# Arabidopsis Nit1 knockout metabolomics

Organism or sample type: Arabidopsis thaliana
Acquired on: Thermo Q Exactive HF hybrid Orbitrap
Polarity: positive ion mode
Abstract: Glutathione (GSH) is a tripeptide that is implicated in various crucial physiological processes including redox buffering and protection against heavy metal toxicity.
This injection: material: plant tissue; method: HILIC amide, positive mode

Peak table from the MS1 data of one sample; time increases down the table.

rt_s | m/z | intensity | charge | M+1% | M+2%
379 | 151.0788 | 9.1e5 | - | - | -
379 | 77.0389 | 5.9e5 | - | - | -
379 | 146.0635 | 2.3e6 | - | - | -
379 | 326.1270 | 1.4e6 | 1 | 12 | 5
379 | 164.1283 | 1.1e6 | 1 | 7 | -
379 | 371.1849 | 8.0e5 | - | - | -
379 | 348.1091 | 6.5e5 | 1 | 14 | -
379 | 364.0831 | 6.2e5 | - | - | -
379 | 214.0802 | 6.0e5 | - | - | -
380 | 151.0788 | 1.9e6 | 1 | 7 | 5
380 | 313.1317 | 1.5e6 | 1 | 13 | 3
380 | 351.0877 | 1.0e6 | 1 | 13 | 7
380 | 292.1294 | 7.1e5 | 1 | 14 | -
380 | 358.1895 | 7.0e5 | 1 | 17 | -
380 | 357.1691 | 6.7e5 | 1 | 14 | -
380 | 335.1137 | 6.7e5 | 1 | 12 | -
380 | 538.1325 | 6.6e5 | - | - | -
380 | 517.2033 | 7.0e5 | 1 | 23 | -
380 | 192.1053 | 5.7e5 | - | - | -
381 | 492.1479 | 2.6e6 | 1 | 22 | 4
381 | 249.1269 | 2.1e6 | 1 | 8 | 4
381 | 308.1130 | 9.5e5 | 1 | 17 | -
381 | 88.0758 | 3.6e6 | - | - | -
381 | 205.1008 | 1.6e6 | 1 | 9 | -
381 | 231.1339 | 6.8e5 | - | - | -
382 | 118.0652 | 1.9e6 | - | - | -
382 | 152.0568 | 8.4e5 | - | - | -
382 | 511.1581 | 8.3e5 | 1 | 26 | -
382 | 214.1019 | 6.3e5 | - | - | -
382 | 207.1382 | 5.6e5 | 1 | 14 | -
382 | 210.1129 | 5.4e5 | - | - | -
383 | 619.2767 | 3.8e6 | 1 | 35 | 10
383 | 402.2338 | 3.5e6 | 1 | 16 | 3
383 | 395.1319 | 3.4e6 | 1 | 20 | 7
383 | 118.0863 | 2.5e6 | - | - | -
383 | 195.1229 | 1.8e6 | 1 | 9 | -
383 | 102.1279 | 1.5e6 | - | - | -
383 | 150.1126 | 1.3e6 | - | - | -
383 | 657.2327 | 1.1e6 | 1 | 39 | 15
383 | 591.1478 | 9.2e5 | 1 | 33 | -
383 | 362.0850 | 8.6e5 | - | - | -
383 | 570.2189 | 7.0e5 | 1 | 22 | -
383 | 349.0895 | 6.8e5 | 1 | 13 | -
383 | 522.1014 | 6.6e5 | - | - | -
383 | 409.0205 | 6.6e5 | 1 | 11 | -
383 | 641.2586 | 6.1e5 | 1 | 42 | -
383 | 445.1473 | 5.6e5 | - | - | -
383 | 575.1743 | 5.5e5 | 1 | 38 | -
384 | 378.2060 | 1.4e6 | 1 | 17 | -
384 | 310.1651 | 1.7e6 | 2 | 39 | -
385 | 352.1605 | 2.2e6 | 1 | 16 | -
385 | 373.0898 | 1.9e6 | 1 | 16 | 6
385 | 357.1158 | 8.4e5 | - | - | -
385 | 380.1917 | 6.1e5 | - | - | -
386 | 88.0758 | 3.4e6 | - | - | -
386 | 74.0965 | 1.2e6 | - | - | -
386 | 84.0445 | 8.8e5 | - | - | -
387 | 141.0005 | 1.8e6 | - | - | -
387 | 158.1177 | 1.0e6 | 1 | 11 | -
387 | 361.0899 | 3.6e6 | 1 | 13 | 5
387 | 353.1346 | 2.2e6 | 1 | 14 | -
387 | 345.1160 | 2.1e6 | 1 | 16 | -
387 | 368.1919 | 1.3e6 | 1 | 17 | -
387 | 210.1128 | 1.0e6 | - | - | -
387 | 502.1711 | 7.7e5 | 1 | 26 | -
387 | 391.0905 | 6.2e5 | 1 | 19 | -
387 | 591.1479 | 5.5e5 | 1 | 28 | -
387 | 145.0795 | 4.0e6 | - | - | -
387 | 118.0863 | 2.8e6 | - | - | -
387 | 92.0370 | 7.8e5 | - | - | -
388 | 333.1560 | 2.8e6 | 1 | 14 | -
388 | 358.1500 | 2.4e6 | 1 | 17 | -
388 | 379.0793 | 1.9e6 | 1 | 16 | 5
388 | 147.1686 | 1.2e6 | 1 | 4 | -
388 | 443.1598 | 1.2e6 | 1 | 19 | -
388 | 129.1387 | 1.1e6 | 1 | 8 | -
388 | 386.1813 | 9.5e5 | 1 | 16 | -
388 | 363.1053 | 8.8e5 | 1 | 17 | -
388 | 231.1705 | 1.6e6 | 1 | 11 | -
389 | 465.0967 | 1.3e6 | 1 | 26 | -
389 | 146.1177 | 6.0e5 | 1 | 6 | -
389 | 230.1866 | 5.5e5 | 1 | 11 | -
390 | 74.0965 | 1.5e6 | - | - | -
390 | 129.1387 | 1.1e6 | - | - | -
390 | 233.1861 | 7.3e5 | - | - | -
390 | 255.1584 | 6.5e5 | - | - | -
391 | 84.0445 | 9.6e5 | - | - | -
391 | 88.0758 | 3.7e6 | - | - | -
391 | 118.0864 | 2.7e6 | - | - | -
391 | 151.0966 | 1.7e6 | 1 | 5 | -
391 | 102.1279 | 1.3e6 | - | - | -
391 | 313.1496 | 1.3e6 | 1 | 16 | -
392 | 290.1978 | 4.4e6 | 1 | 15 | -
392 | 203.2233 | 2.4e6 | 1 | 11 | -
392 | 249.0872 | 7.8e5 | - | - | -
393 | 88.0758 | 3.6e6 | - | - | -
393 | 74.0965 | 1.9e6 | - | - | -
393 | 181.0530 | 6.6e5 | - | - | -
393 | 398.1924 | 1.6e6 | - | - | -
393 | 90.0914 | 5.9e5 | - | - | -
394 | 700.2817 | 1.3e6 | 1 | 32 | 10
394 | 160.0758 | 7.2e5 | - | - | -
394 | 216.0961 | 5.4e5 | - | - | -
394 | 170.0999 | 1.4e6 | - | - | -
394 | 134.0965 | 1.2e6 | - | - | -
394 | 185.1233 | 4.4e6 | 1 | 12 | -
394 | 136.1122 | 4.4e6 | 1 | 7 | -
394 | 234.0982 | 4.3e6 | 1 | 9 | 7
394 | 103.5382 | 3.3e6 | - | - | -
394 | 103.5404 | 2.0e6 | - | - | -
394 | 118.0652 | 2.0e6 | - | - | -
394 | 63.0258 | 1.9e6 | - | - | -
394 | 110.0965 | 1.4e6 | 1 | 6 | -
394 | 396.1514 | 1.3e6 | - | - | -
394 | 63.0268 | 1.2e6 | - | - | -
394 | 91.0543 | 6.0e5 | - | - | -
394 | 459.2191 | 5.9e5 | - | - | -
394 | 103.7890 | 5.6e5 | - | - | -
395 | 214.1020 | 7.1e5 | - | - | -
396 | 306.1451 | 2.3e6 | 1 | 16 | -
396 | 468.2080 | 1.5e6 | 1 | 22 | -
396 | 436.1437 | 1.2e6 | - | - | -
396 | 84.9113 | 1.1e6 | - | - | -
396 | 532.0745 | 1.1e6 | 1 | 26 | -
396 | 516.1005 | 8.5e5 | 1 | 21 | -
396 | 452.1177 | 7.3e5 | - | - | -
396 | 225.0759 | 1.5e6 | - | - | -
396 | 358.1138 | 1.5e6 | 1 | 14 | -
396 | 199.0636 | 1.3e6 | - | - | -
396 | 129.1023 | 1.0e6 | - | - | -
396 | 164.1106 | 9.8e5 | 1 | 13 | -
396 | 545.1981 | 7.9e5 | 1 | 22 | -
396 | 340.0890 | 6.7e5 | - | - | -
397 | 339.1191 | 2.3e6 | 1 | 14 | -
397 | 74.0601 | 7.7e5 | - | - | -
397 | 163.1118 | 8.4e5 | 1 | 15 | 15
398 | 179.1068 | 2.2e6 | 1 | 12 | -
398 | 130.0500 | 1.2e6 | - | - | -
398 | 341.1235 | 9.0e5 | 1 | 15 | 29
398 | 358.1500 | 4.6e6 | 1 | 18 | -
398 | 355.1180 | 2.8e6 | 1 | 20 | 2
398 | 325.1073 | 1.3e6 | 1 | 26 | -
398 | 102.1279 | 1.0e6 | - | - | -
398 | 714.2614 | 5.7e5 | 1 | 36 | -
398 | 105.0700 | 5.3e5 | - | - | -
399 | 194.0848 | 4.6e6 | 1 | 8 | 5
399 | 386.1813 | 4.3e6 | 1 | 19 | -
399 | 161.0632 | 3.4e6 | 1 | 8 | -
399 | 235.1113 | 2.6e6 | 1 | 11 | 6
399 | 210.0611 | 2.5e6 | - | - | -
399 | 148.0605 | 1.4e6 | - | - | -
399 | 147.0765 | 1.3e6 | 1 | 12 | -
399 | 153.0759 | 1.3e6 | - | - | -
399 | 240.0717 | 1.2e6 | - | - | -
399 | 132.0843 | 1.2e6 | - | - | -
399 | 379.0430 | 1.1e6 | 1 | 13 | -
399 | 132.0769 | 9.8e5 | - | - | -
399 | 130.0864 | 8.7e5 | - | - | -
399 | 175.1191 | 8.2e5 | - | - | -
399 | 184.0735 | 7.3e5 | - | - | -
399 | 545.1064 | 6.9e5 | 1 | 24 | -
399 | 185.0447 | 6.0e5 | - | - | -
399 | 340.0790 | 5.8e5 | - | - | -
399 | 117.0548 | 5.5e5 | - | - | -
399 | 341.0871 | 5.5e5 | - | - | -
399 | 363.0691 | 5.4e5 | - | - | -
399 | 84.0809 | 5.3e5 | - | - | -
399 | 135.0653 | 5.3e5 | - | - | -
399 | 145.1085 | 2.3e6 | 1 | 5 | -
400 | 265.1121 | 1.7e6 | 1 | 14 | -
400 | 303.1455 | 1.4e6 | 1 | 13 | -
400 | 118.0863 | 3.1e6 | 1 | 6 | -
400 | 74.0965 | 3.1e6 | - | - | -
400 | 145.0795 | 2.9e6 | - | - | -
400 | 482.2601 | 1.2e6 | 1 | 25 | -
400 | 332.1344 | 1.1e6 | 1 | 17 | -
400 | 233.1863 | 9.9e5 | - | - | -
400 | 340.0890 | 8.3e5 | - | - | -
400 | 486.1766 | 5.6e5 | - | - | -
401 | 254.1172 | 3.7e6 | 1 | 8 | 3
401 | 475.1582 | 1.7e6 | 1 | 20 | 7
401 | 459.1840 | 1.4e6 | 1 | 21 | -
401 | 268.1329 | 9.5e5 | 1 | 10 | -
401 | 92.0370 | 6.3e5 | - | - | -
401 | 232.0618 | 5.8e5 | - | - | -
401 | 248.0356 | 1.6e6 | 1 | 7 | -
401 | 87.0918 | 9.3e5 | 1 | 4 | -
402 | 88.0758 | 4.2e6 | - | - | -
402 | 118.0864 | 3.0e6 | - | - | -
402 | 95.0605 | 2.1e6 | 1 | 6 | -
402 | 118.0652 | 1.8e6 | - | - | -
402 | 102.1279 | 1.1e6 | - | - | -
403 | 74.0965 | 3.3e6 | - | - | -
403 | 112.8958 | 1.3e6 | - | - | -
403 | 113.1074 | 1.2e6 | - | - | -
403 | 144.0788 | 9.9e5 | - | - | -
403 | 139.9149 | 7.5e5 | - | - | -
403 | 112.1122 | 6.0e5 | - | - | -
403 | 72.0809 | 5.7e5 | - | - | -
404 | 181.0375 | 2.8e6 | - | - | -
